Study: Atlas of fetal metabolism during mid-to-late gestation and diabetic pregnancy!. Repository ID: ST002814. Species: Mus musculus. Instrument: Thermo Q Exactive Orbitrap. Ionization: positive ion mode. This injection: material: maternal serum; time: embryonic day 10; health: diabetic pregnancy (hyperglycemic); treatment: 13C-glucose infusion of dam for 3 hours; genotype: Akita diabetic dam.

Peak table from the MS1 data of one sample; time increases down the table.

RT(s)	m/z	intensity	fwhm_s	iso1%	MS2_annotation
414	711.0667	1.3e6	15	9
414	717.0580	7.6e5	18	-
414	181.0326	7.3e5	24	-
414	304.0989	6.9e5	15	32
414	709.0697	6.7e5	18	7
414	145.0490	6.1e5	22	-
414	183.0961	5.1e5	36	-
414	194.0839	5.0e5	126	10
414	310.1191	4.5e5	15	-
414	219.0257	4.0e5	33	-
418	156.0762	4.5e7	9	-
418	204.1166	1.2e7	18	1
418	186.1061	2.0e6	39	-
418	205.0812	1.3e6	18	6
418	300.1276	1.3e6	18	27	C10H22NO9+
418	158.1533	5.7e5	27	9
418	120.0999	5.3e5	15	-
418	306.1474	4.8e5	18	-
418	235.0915	3.7e5	34	-
421	120.0653	4.4e7	21	4	C4H10NO3+
421	102.0550	2.7e6	21	5
421	74.0605	9.4e5	18	-
421	156.1289	7.2e5	12	-
421	502.1425	3.9e5	15	-
424	383.0848	1.6e6	18	10
424	318.1281	1.3e6	18	36
424	324.1482	9.9e5	18	6
424	156.0985	8.4e5	21	7
424	156.0235	7.9e5	21	-
424	156.0693	7.1e5	21	-
424	405.0667	7.0e5	18	12
424	219.0466	4.8e5	18	-
427	156.0762	1.1e8	15	7	C6H9N3O2 [M+H]+
427	110.0713	4.8e6	18	5	C5H8N3+
427	203.0519	4.5e6	33	-
427	204.0553	1.2e6	30	-
427	157.0734	1.1e6	18	7
427	93.0652	9.2e5	9	-
430	258.1090	1.9e7	21	9	C8H21NO6P+
430	132.0658	1.3e7	15	6
430	209.0720	3.2e6	24	-
430	205.0587	8.9e5	30	-
430	206.0619	7.7e5	30	21
430	389.1343	4.4e5	21	27
433	284.0786	3.2e6	21	31
433	290.0986	2.2e6	21	4
433	156.0964	6.6e5	15	9
433	148.0033	6.3e5	18	-
433	156.1269	6.1e5	18	-
433	287.0886	5.5e5	21	27
433	156.0533	4.6e5	24	16
436	90.0552	1.4e7	21	10
436	93.0652	3.7e6	18	-
436	133.0734	2.2e6	21	6
436	270.1171	1.7e6	18	-
436	132.0351	1.4e6	12	-
436	132.1160	1.4e6	12	5
436	276.1372	1.3e6	18	14
436	143.0480	9.6e5	9	-
436	314.1445	9.2e5	18	-
436	273.1271	7.9e5	18	-
436	271.1204	7.1e5	15	-
436	272.1238	5.5e5	18	-
439	309.1277	7.4e6	18	-
439	315.1478	5.4e6	18	18
439	310.1311	3.5e6	18	-
439	311.1344	2.8e6	18	-
439	312.1378	2.2e6	18	-
439	215.0687	1.5e6	18	15
439	132.0815	1.4e6	21	-
439	132.0708	1.3e6	15	-
439	132.0591	1.3e6	24	-
439	132.0804	1.1e6	21	-
439	313.1414	1.1e6	24	-
439	132.0829	5.8e5	21	-
442	132.0763	2.0e8	21	5
442	230.0948	6.3e6	24	9	Ergothioneine, C9H15N3O2S [M+H]+
442	133.0736	2.1e6	21	6
442	147.0682	5.8e5	24	-
442	147.1002	4.8e5	27	-
445	126.0217	2.2e7	21	2
445	251.0354	2.9e6	21	4	C4H15N2O6S2+
445	143.0481	1.8e6	15	-
445	132.0366	1.8e6	12	-
445	147.0278	1.6e6	24	18
445	132.1173	1.2e6	15	5
445	132.0613	9.9e5	15	-
445	348.0687	8.7e5	21	10
445	108.0114	6.9e5	21	-
445	376.0494	6.1e5	24	-
445	147.0509	5.7e5	12	-
445	626.0781	5.5e5	21	18
445	129.0656	4.9e5	18	-
447	147.0297	1.8e6	21	17
447	147.0581	1.6e6	12	-
447	132.0933	1.4e6	21	8
447	84.0447	1.0e6	15	12
447	147.0882	6.6e5	15	17
447	501.0637	5.7e5	24	8
447	147.0659	5.1e5	18	-
450	147.0759	2.3e8	21	19
450	130.0496	3.1e7	21	0
450	150.0858	1.2e7	21	10	C4H12N3O3+
450	131.0530	6.6e6	21	-
450	148.0731	1.7e6	24	20
450	293.1441	7.5e5	15	30
450	101.0710	5.3e5	21	-
453	133.0601	4.2e6	21	6
453	147.0557	1.9e6	24	-
453	147.0697	1.7e6	21	-
453	147.0710	1.5e6	15	-
453	190.1179	1.1e6	21	7
453	147.0634	7.4e5	18	-
456	147.1218	1.1e6	32	-
456	307.1123	4.1e5	18	-
459	446.1849	2.7e6	18	17
459	177.0864	1.3e6	18	8
459	147.0977	5.4e5	24	-
459	363.1493	4.6e5	15	-
462	249.1073	1.9e7	12	10	C9H17N2O6+
462	315.0785	9.6e6	14	-	C10H16N2NaO8+
462	511.1064	1.5e6	14	40
462	517.1265	1.0e6	14	10
462	219.0969	6.5e5	17	19
462	456.0577	5.7e5	14	-
465	217.0812	9.1e6	17	9	C8H13N2O5+
465	134.0444	8.7e5	23	-
465	104.0707	7.1e5	113	-
465	189.0864	3.8e5	20	-
468	190.0704	2.4e6	18	22
468	106.0499	9.8e5	11	11
468	293.2251	5.8e5	24	-
471	661.0799	1.3e7	15	24
471	496.0618	5.5e6	15	32
471	288.0739	4.8e6	21	30
471	349.0540	3.1e6	15	11
471	599.6125	1.3e6	21	95
471	293.1546	1.1e6	24	15
471	331.0231	1.1e6	21	-
471	331.2039	9.7e5	18	11
471	390.0803	8.4e5	15	-
471	291.0840	8.4e5	24	23
471	331.0640	8.1e5	12	-
471	73.4528	7.3e5	12	-
471	618.1102	7.0e5	18	41
471	661.5815	6.5e5	15	-
471	898.9151	6.2e5	21	90
471	665.0727	5.6e5	15	22
471	624.1307	5.5e5	18	17
471	353.0251	4.9e5	21	-
471	623.1330	4.6e5	18	-
471	330.8893	4.5e5	21	-
471	826.0985	4.2e5	15	53
471	991.1166	3.6e5	15	35
474	293.0966	2.2e8	21	10	EDTA, C10H16N2O8 [M+H]+
474	331.0434	1.4e8	21	11
474	372.0700	1.3e7	21	14
474	335.0363	2.8e6	21	12
474	186.5388	1.4e6	15	-
474	160.0599	1.3e6	24	9
474	653.0915	6.9e5	15	52
474	436.0858	6.4e5	18	16
474	975.1388	5.0e5	15	59
474	498.0573	4.8e5	21	-
474	73.2735	3.9e5	24	-
477	645.1026	5.8e6	18	34
477	293.0428	1.6e6	27	10
477	488.0731	1.2e6	15	48
477	292.9684	7.9e5	24	13
477	293.1105	5.1e5	33	32
477	406.0753	4.5e5	21	-
480	315.0662	5.7e7	19	22
480	148.0600	1.7e6	22	14	glutamic acid, C5H9NO4 [M+H]+
480	499.0572	7.0e5	19	14
483	184.0728	3.2e6	22	5	C5H15NO4P+
483	629.1251	1.9e6	19	45
483	293.0376	8.3e5	22	-
483	315.1286	4.3e5	16	20
483	76.0398	3.7e5	25	-
489	176.1025	2.0e7	19	21	Citrulline, C6H13N3O3 [M+H]+
489	162.0756	3.4e6	19	7
489	159.0760	2.9e6	19	-
489	160.0793	6.2e5	19	-
489	346.0081	4.6e5	22	12
492	118.0610	9.9e5	15	7
496	317.0548	7.7e5	25	10
499	355.0100	1.0e6	15	10
499	359.0055	3.9e5	15	10
502	173.0206	4.9e5	19	5
505	276.1181	2.4e6	15	29	C10H18N3O6+
505	350.0138	1.3e6	19	-
505	235.1298	4.0e5	16	-
508	235.0916	4.1e7	19	9
508	192.0320	2.3e6	22	15
508	349.0163	1.3e6	19	-
508	195.0421	6.0e5	22	-
508	351.0108	4.3e5	19	14
514	241.0303	7.8e5	16	6	Cystine, C6H12N2O4S2 [M+H]+
517	176.0662	7.6e5	16	13
521	372.1889	7.7e5	29	-
521	377.1442	3.7e5	19	-
524	156.0764	9.5e5	54	6	histidine, C6H9N3O2 [M+H]+
524	263.0865	4.7e5	19	8	C9H15N2O7+
524	309.1645	4.1e5	19	35	C12H25N2O7+
527	316.0820	8.8e5	54	-
530	142.0261	5.8e5	19	-
540	307.1123	1.0e6	26	11	C11H19N2O8+
547	293.0830	3.8e5	29	-
550	192.0497	4.1e6	16	6
550	214.0315	7.5e5	13	-
550	146.0444	4.3e5	16	-	C5H8NO4+
553	508.0012	4.1e5	19	12
562	104.1071	2.2e6	10	-
562	337.1704	1.8e6	16	35
562	343.1905	1.3e6	16	9
562	309.1645	6.4e5	19	31
562	315.1845	4.2e5	19	8
562	413.0427	3.8e5	38	23
575	104.1071	6.8e6	18	5
575	175.1436	4.3e5	22	-
578	331.0436	1.6e6	27	-
578	623.1324	5.6e5	24	35
581	293.1044	4.7e7	18	-
581	293.1085	3.2e7	24	-
581	293.1132	1.1e7	18	12
581	293.0385	7.9e6	15	-
581	160.0598	6.4e6	24	8	C6H10NO4+
581	73.2736	2.0e6	24	-
581	132.0651	1.6e6	18	-	C5H10NO3+
581	294.1316	4.9e5	15	-
581	102.0524	4.9e5	21	-
584	293.0966	1.1e9	24	11	EDTA, C10H16N2O8 [M+H]+
584	585.1854	4.1e6	18	22	C20H33N4O16+
584	471.0043	9.9e5	34	13
584	247.0916	6.9e5	24	-
584	294.1513	6.6e5	24	23
584	722.0669	6.6e5	21	-
584	132.0610	5.6e5	21	-
587	292.9642	5.9e6	37	10
587	102.0541	2.3e6	24	-
587	293.1228	2.2e6	21	-
587	88.0380	6.8e5	22	-
590	292.9551	6.6e5	15	-
596	104.1074	4.3e5	16	-
603	203.1497	1.8e6	20	9	C8H19N4O2+
603	504.1836	4.1e5	40	-
606	315.0785	1.7e7	23	11	EDTA, C10H16N2O8 [M+Na]+
606	331.0527	7.5e5	20	11
619	100.1123	6.6e5	33	7	C6H14N+
619	367.1334	5.2e5	13	14
626	309.0917	5.5e5	17	12
629	248.0210	4.8e5	17	-
643	189.1593	4.7e5	17	10	C9H21N2O2+
646	215.0154	3.8e6	17	23
646	210.0604	1.4e6	17	23
646	230.9894	3.8e5	17	21
653	191.1385	1.0e6	21	8
660	133.0969	4.0e6	24	0
660	116.0706	9.8e5	24	7	C5H9NO2 [M+H]+
660	115.0866	3.7e5	24	-
684	161.1279	5.0e6	21	8	N-Methyllysine, C7H16N2O2 [M+H]+
695	177.1018	6.6e5	46	11
699	160.0753	5.4e5	49	10
720	137.0706	3.9e5	17	8
723	147.1312	4.5e5	20	7
727	169.0942	2.4e6	31	-
727	315.1989	5.3e5	24	14
727	147.0643	4.8e5	14	7
727	147.0913	4.6e5	14	7
730	147.1123	5.0e7	24	7
730	130.0860	3.1e6	24	8
730	293.2170	2.2e6	17	13
730	358.1990	1.4e6	24	14
730	191.0760	4.3e5	38	6
730	148.1094	3.7e5	24	7
743	175.1183	9.6e6	10	-
757	175.1184	3.3e7	27	9
760	197.1003	7.1e5	24	8	Arginine, C6H14N4O2 [M+Na]+
760	176.1160	4.6e5	27	9
770	118.0862	5.2e5	257	-	C5H12NO2+
784	189.1341	2.2e6	24	8	Homoarginine, C7H16N4O2 [M+H]+
931	234.0763	3.7e5	349	-
990	128.9681	4.1e5	23	-
996	128.9362	4.8e5	26	-
996	128.9914	3.8e5	20	-
1000	128.9532	5.3e7	26	1
1000	168.9454	2.8e7	26	1
1000	234.9169	1.5e7	26	2
1000	296.9169	9.5e6	26	4
1000	274.9091	7.7e6	23	2
1000	318.8988	6.5e6	26	3
1000	380.8988	4.6e6	26	5
1000	274.9349	4.2e6	26	4
1000	526.8812	3.4e6	23	7
1000	358.9170	3.4e6	26	4
1000	212.9351	3.3e6	26	3
1000	340.8805	2.9e6	23	4
1000	106.9716	2.4e6	33	-
1000	402.8808	2.2e6	23	4
1000	252.9273	2.0e6	26	2
1000	464.8810	1.9e6	20	6
1000	548.8630	1.7e6	23	8
1000	486.8628	1.4e6	23	6
1000	610.8631	1.3e6	20	9
1000	380.8731	1.3e6	23	4
1000	632.8450	1.2e6	23	9
1000	424.8627	1.1e6	23	4
1000	716.8268	9.0e5	23	11
1000	694.8451	8.7e5	20	11
1000	570.8449	8.3e5	23	7
1000	446.8444	7.2e5	23	7
1000	800.8089	6.4e5	23	11
1000	654.8267	5.9e5	23	9
1000	778.8271	4.8e5	23	10
1000	508.8449	4.0e5	20	-
1000	884.7911	3.8e5	26	-
1003	442.8990	1.2e6	23	5
1003	128.9379	5.8e5	23	-
1003	208.9378	5.2e5	26	-
1003	128.9147	4.0e5	19	-
1006	542.8550	1.8e6	16	7
1006	480.8548	9.6e5	16	7
1006	418.8546	8.9e5	16	-
1006	564.8369	8.6e5	16	-
1006	648.8189	7.2e5	16	7
1006	626.8370	6.7e5	16	-
1006	396.8468	6.6e5	16	-
1006	502.8365	6.4e5	16	-
1006	128.9693	6.1e5	26	-
1006	732.8005	5.3e5	13	-
1006	440.8366	4.8e5	16	-
1006	710.8187	4.7e5	16	-
1006	586.8184	4.0e5	16	-
1006	462.8182	4.0e5	16	-
1009	184.9193	1.2e7	19	1
1009	250.8907	7.1e6	19	2
1009	312.8907	4.2e6	19	4
1009	78.9560	3.3e6	13	-
1009	290.8830	3.2e6	16	2
1009	334.8725	2.7e6	16	3
1009	228.9089	2.5e6	19	3
1009	396.8727	2.3e6	16	5
1009	290.9089	1.4e6	19	-
1009	374.8908	1.3e6	19	6
1009	356.8543	1.3e6	16	-
1009	268.9011	9.5e5	19	-
1009	458.8729	6.9e5	16	-
1009	664.7925	4.4e5	16	-
1013	144.9269	3.2e7	19	1
1013	306.8568	1.5e6	16	-
1013	350.8464	1.4e6	16	3
1013	558.8288	1.0e6	16	7
1013	412.8466	1.0e6	16	5
1013	372.8282	6.4e5	16	-
1013	580.8107	6.0e5	16	-
1013	496.8287	4.8e5	16	-
1013	474.8468	4.6e5	16	-
1013	434.8286	4.0e5	16	-
1013	642.8108	3.7e5	16	-
1016	266.8645	3.8e6	16	2
1016	328.8646	2.0e6	16	4
1016	244.8827	1.3e6	19	-
1016	122.9453	1.0e6	26	-
1016	574.8027	7.7e5	13	-
1016	390.8646	5.7e5	16	-
1016	596.7846	4.1e5	16	-
1016	490.8206	3.7e5	16	-
1019	200.8932	6.4e6	23	1
1019	78.9560	3.6e6	16	-
1019	94.9298	3.5e6	13	-
1019	282.8384	2.6e6	16	2
1019	344.8384	1.4e6	16	-
1019	306.8827	9.8e5	19	-
1019	322.8307	8.3e5	16	-
1019	428.8205	7.5e5	16	-
1019	366.8204	7.5e5	16	-
1019	590.7765	6.1e5	16	-
1019	406.8387	4.7e5	16	-
1022	160.9008	2.3e7	23	1
1022	444.7943	6.8e5	17	-
1022	606.7503	6.0e5	17	-
1022	382.7941	5.9e5	17	-
1022	338.8045	4.5e5	17	-
1022	506.7946	4.0e5	17	-
1025	216.8670	3.7e6	20	1
1025	260.8566	2.5e6	20	2
1025	298.8122	2.4e6	17	2
1025	360.8122	1.6e6	17	4
1025	322.8566	1.3e6	20	4
1025	460.7681	7.5e5	17	5
1025	422.8124	6.4e5	17	-
1025	522.7683	5.6e5	17	-
1025	398.7681	4.2e5	17	-
1029	176.8746	2.8e7	21	1
1029	94.9298	9.5e6	10	-
1029	276.8304	3.4e6	17	2
1029	138.9190	2.6e6	24	1
1029	338.8305	2.1e6	17	4
1029	232.8408	1.9e6	17	-
1029	376.7862	1.7e6	17	4
